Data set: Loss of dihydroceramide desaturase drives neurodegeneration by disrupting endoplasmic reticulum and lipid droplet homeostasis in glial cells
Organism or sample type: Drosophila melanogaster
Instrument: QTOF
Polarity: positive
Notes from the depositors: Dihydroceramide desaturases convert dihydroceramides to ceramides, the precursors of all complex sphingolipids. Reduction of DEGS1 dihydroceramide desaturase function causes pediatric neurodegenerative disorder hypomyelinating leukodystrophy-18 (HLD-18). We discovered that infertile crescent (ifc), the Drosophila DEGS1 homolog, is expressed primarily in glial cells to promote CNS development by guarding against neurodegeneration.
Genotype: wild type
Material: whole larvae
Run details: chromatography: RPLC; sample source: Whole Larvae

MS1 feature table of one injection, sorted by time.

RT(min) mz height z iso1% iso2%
1.36 335.012 1.4e3 - - -
1.37 485.064 7.2e3 1 22 -
1.37 216.985 6.2e3 - - -
1.37 200.067 6.0e3 - - -
1.37 90.976 4.3e3 - - -
1.37 765.180 3.5e3 1 31 48
1.37 374.037 3.3e3 - - -
1.37 226.951 3.2e3 - - -
1.37 491.051 2.8e3 - - -
1.37 238.967 2.8e3 - - -
1.37 343.967 2.8e3 - - -
1.37 88.076 2.4e3 - - -
1.37 320.975 2.4e3 - - -
1.37 385.953 2.4e3 - - -
1.37 533.156 2.1e3 - - -
1.37 543.023 1.9e3 - - -
1.37 559.039 1.8e3 - - -
1.37 192.074 1.7e3 - - -
1.37 312.066 1.6e3 - - -
1.37 248.150 1.5e3 - - -
1.37 362.960 1.5e3 - - -
1.38 142.948 7.6e3 - - -
1.38 264.014 6.2e3 - - -
1.38 145.049 5.5e3 - - -
1.38 481.022 5.4e3 - - -
1.38 82.944 5.1e3 - - -
1.38 321.985 5.1e3 - - -
1.38 352.055 4.1e3 - - -
1.38 150.077 3.2e3 - - -
1.38 216.923 2.8e3 - - -
1.38 152.031 2.7e3 - - -
1.38 222.889 1.9e3 - - -
1.38 266.011 1.9e3 - - -
1.38 162.955 1.6e3 - - -
1.38 177.024 6.6e3 - - -
1.38 245.161 6.0e3 - - -
1.38 87.044 5.0e3 - - -
1.38 151.047 4.2e3 - - -
1.38 483.020 3.7e3 - - -
1.38 258.980 2.6e3 - - -
